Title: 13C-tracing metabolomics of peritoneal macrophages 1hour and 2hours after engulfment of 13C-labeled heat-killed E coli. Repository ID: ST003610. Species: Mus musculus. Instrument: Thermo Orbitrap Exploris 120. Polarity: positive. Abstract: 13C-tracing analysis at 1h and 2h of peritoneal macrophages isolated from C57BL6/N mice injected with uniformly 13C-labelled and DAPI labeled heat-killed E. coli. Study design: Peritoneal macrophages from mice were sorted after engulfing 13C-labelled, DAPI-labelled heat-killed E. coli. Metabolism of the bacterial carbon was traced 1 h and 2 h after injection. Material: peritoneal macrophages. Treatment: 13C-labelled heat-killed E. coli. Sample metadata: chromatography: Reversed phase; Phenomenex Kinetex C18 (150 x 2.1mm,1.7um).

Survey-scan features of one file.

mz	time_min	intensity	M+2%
281.663	3.76	2.0e5	-
302.176	3.76	1.8e5	-
418.748	3.76	1.2e5	-
406.748	3.76	4.9e5	-
96.515	3.76	4.5e5	-
104.031	3.76	4.3e5	-
196.993	3.76	3.9e5	-
133.975	3.76	3.5e5	-
312.943	3.76	3.2e5	-
332.911	3.76	3.0e5	-
408.258	3.76	2.9e5	-
82.022	3.76	2.9e5	-
163.984	3.76	2.8e5	-
139.018	3.76	2.5e5	-
179.985	3.76	2.5e5	-
161.995	3.76	2.3e5	-
175.480	3.76	2.3e5	-
425.749	3.76	2.2e5	-
130.035	3.76	2.1e5	-
411.740	3.76	1.9e5	-
442.751	3.76	1.8e5	-
120.527	3.76	1.3e5	-
90.005	3.77	6.3e5	-
119.514	3.77	5.3e5	-
433.735	3.77	4.2e5	-
421.735	3.77	4.1e5	-
142.959	3.77	3.4e5	-
449.727	3.77	3.0e5	-
252.460	3.77	2.9e5	-
175.492	3.77	2.8e5	-
320.168	3.77	2.5e5	-
155.975	3.77	2.4e5	-
157.994	3.77	2.1e5	-
448.253	3.77	1.5e5	-
103.032	3.77	1.5e5	-
139.963	3.77	7.3e5	-
183.986	3.77	7.2e5	-
181.014	3.77	6.9e5	-
131.023	3.77	6.8e5	-
131.022	3.77	4.3e5	-
154.475	3.77	4.2e5	-
434.306	3.77	3.8e5	-
200.000	3.77	3.7e5	-
261.465	3.77	3.4e5	-
330.675	3.77	2.9e5	-
415.261	3.77	2.9e5	-
433.265	3.77	2.7e5	-
157.974	3.77	2.6e5	-
96.011	3.77	2.3e5	-
285.894	3.77	2.2e5	-
193.504	3.77	2.1e5	-
237.020	3.77	1.7e5	-
149.988	3.78	6.8e5	-
403.743	3.78	6.7e5	-
137.038	3.78	5.8e5	-
471.246	3.78	5.3e5	-
224.012	3.78	5.2e5	-
131.035	3.78	5.1e5	-
125.964	3.78	4.8e5	-
142.967	3.78	4.2e5	-
320.887	3.78	3.1e5	-
107.020	3.78	3.0e5	-
168.999	3.78	2.7e5	-
197.037	3.78	2.4e5	-
840.575	3.78	2.2e5	-
813.547	3.78	2.1e5	-
271.894	3.78	2.0e5	-
281.651	3.78	1.9e5	-
627.535	3.78	1.8e5	-
115.527	3.78	1.7e5	-
176.954	3.78	1.4e5	-
193.999	3.78	1.4e5	-
87.510	3.78	1.4e5	-
213.946	3.78	1.4e5	-
109.524	3.78	7.9e5	-
112.023	3.78	3.5e5	-
137.987	3.78	3.3e5	-
313.929	3.78	2.7e5	-
150.996	3.78	2.7e5	-
445.735	3.78	2.6e5	-
447.751	3.78	2.4e5	-
111.541	3.78	1.6e5	-
84.081	3.79	8.3e5	-
99.011	3.79	6.7e5	-
125.530	3.79	6.2e5	-
788.544	3.79	3.2e5	-
203.022	3.79	3.1e5	-
98.015	3.79	2.7e5	-
191.001	3.79	2.5e5	-
127.972	3.79	2.3e5	-
306.892	3.79	2.3e5	-
193.006	3.79	2.0e5	-
326.920	3.79	1.8e5	-
196.997	3.79	1.6e5	-
790.559	3.79	1.4e5	-
138.995	3.79	9.6e5	-
196.017	3.79	6.6e5	-
129.536	3.79	4.0e5	-
379.250	3.79	3.2e5	-
422.743	3.79	2.5e5	-
